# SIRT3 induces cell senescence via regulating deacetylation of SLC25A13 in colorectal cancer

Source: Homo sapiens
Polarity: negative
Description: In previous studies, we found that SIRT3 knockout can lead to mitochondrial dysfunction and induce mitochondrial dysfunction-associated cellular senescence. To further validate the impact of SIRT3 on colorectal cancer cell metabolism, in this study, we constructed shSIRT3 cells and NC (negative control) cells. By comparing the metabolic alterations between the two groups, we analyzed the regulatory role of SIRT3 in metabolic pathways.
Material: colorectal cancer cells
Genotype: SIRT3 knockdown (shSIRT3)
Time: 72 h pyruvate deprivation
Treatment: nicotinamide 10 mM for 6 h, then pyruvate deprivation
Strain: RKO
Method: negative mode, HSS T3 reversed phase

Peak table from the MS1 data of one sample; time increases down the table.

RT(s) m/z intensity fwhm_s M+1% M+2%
488 169.024 3.7e5 9 - -
488 110.023 3.6e5 103 - -
488 335.017 3.4e5 4 - -
488 91.028 3.2e5 11 - -
488 158.044 3.2e5 7 - -
488 85.028 3.0e5 7 - -
488 126.018 2.9e5 28 - -
488 345.972 2.9e5 3 - -
488 132.028 2.8e5 16 - -
488 118.013 2.8e5 10 - -
488 328.150 2.7e5 8 - -
488 141.017 2.4e5 105 - -
488 399.187 2.3e5 11 - -
488 210.050 2.2e5 14 - -
488 125.023 2.0e5 77 - -
489 503.143 1.2e6 6 - -
489 386.101 7.6e5 3 - -
489 155.044 6.8e5 80 - -
489 370.993 5.4e5 4 - -
489 298.139 4.7e5 5 - -
489 97.039 2.7e5 79 - -
489 253.057 2.7e5 10 - -
489 198.050 2.5e5 10 - -
489 166.049 2.5e5 40 - -
492 360.086 2.1e6 4 - -
492 241.082 2.1e6 4 - -
492 420.107 1.4e6 4 - -
492 335.124 1.1e6 4 - -
492 284.160 9.9e5 5 - -
492 229.154 8.7e5 6 - -
492 575.164 8.1e5 4 - -
492 261.087 6.2e5 3 - -
492 78.957 5.9e5 26 - -
492 216.123 5.4e5 6 - -
492 275.103 2.0e5 4 - -
492 323.073 1.9e5 5 - -
492 237.061 1.7e5 55 - -
493 271.069 2.0e6 4 - -
493 131.033 1.9e6 9 - -
493 507.095 1.6e6 4 - -
493 394.009 1.5e6 4 - -
493 415.090 1.5e6 4 - -
493 348.004 1.4e6 4 - -
493 288.071 1.0e6 6 - -
493 214.071 1.0e6 6 - -
493 390.015 9.6e5 4 - -
493 87.043 8.0e5 4 - -
493 184.060 7.7e5 5 - -
493 377.064 7.7e5 3 - -
493 338.983 6.1e5 4 - -
493 236.092 5.8e5 4 - -
493 249.087 5.7e5 4 - -
493 353.007 5.7e5 4 - -
493 379.986 5.3e5 4 - -
493 219.076 5.2e5 4 - -
493 517.159 4.9e5 6 - -
493 537.079 4.7e5 4 - -
493 116.049 4.3e5 4 - -
493 347.016 3.9e5 4 - -
493 348.015 3.8e5 4 - -
493 547.169 3.4e5 4 - -
493 168.065 3.3e5 9 - -
493 365.134 3.3e5 7 - -
493 337.103 3.2e5 4 - -
493 305.116 3.1e5 7 - -
493 416.999 3.1e5 4 - -
493 219.086 3.0e5 4 - -
493 494.941 2.8e5 4 - -
493 465.939 2.6e5 4 - -
493 145.929 1.9e5 82 - -
494 96.968 1.3e6 26 - -
494 503.234 1.0e6 5 22 -
494 333.075 9.2e5 4 - -
494 425.141 6.9e5 4 - -
494 297.065 5.1e5 4 - -
494 476.169 3.8e5 4 - -
494 293.150 2.5e5 5 - -
494 381.213 2.4e5 4 - -
494 529.159 1.7e5 4 - -
495 336.119 3.2e5 11 - -
495 337.139 2.3e5 5 - -
496 170.044 1.3e6 5 - -
496 333.090 1.1e6 4 - -
496 402.096 1.1e6 4 - -
496 414.096 7.2e5 5 - -
496 612.273 6.3e5 7 80 -
496 273.127 5.5e5 4 - -
496 318.145 4.1e5 4 - -
496 99.043 3.9e5 16 - -
496 275.070 3.1e5 6 - -
496 263.139 2.5e5 6 - -
496 227.893 2.2e5 68 - -
496 448.102 1.7e5 4 - -
497 293.113 8.1e5 5 - -
497 287.106 5.1e5 5 - -
497 344.181 4.3e5 5 - -
497 307.129 4.3e5 5 - -
497 126.054 3.1e5 5 - -
497 101.059 2.8e5 5 - -
497 232.027 2.4e5 4 - -
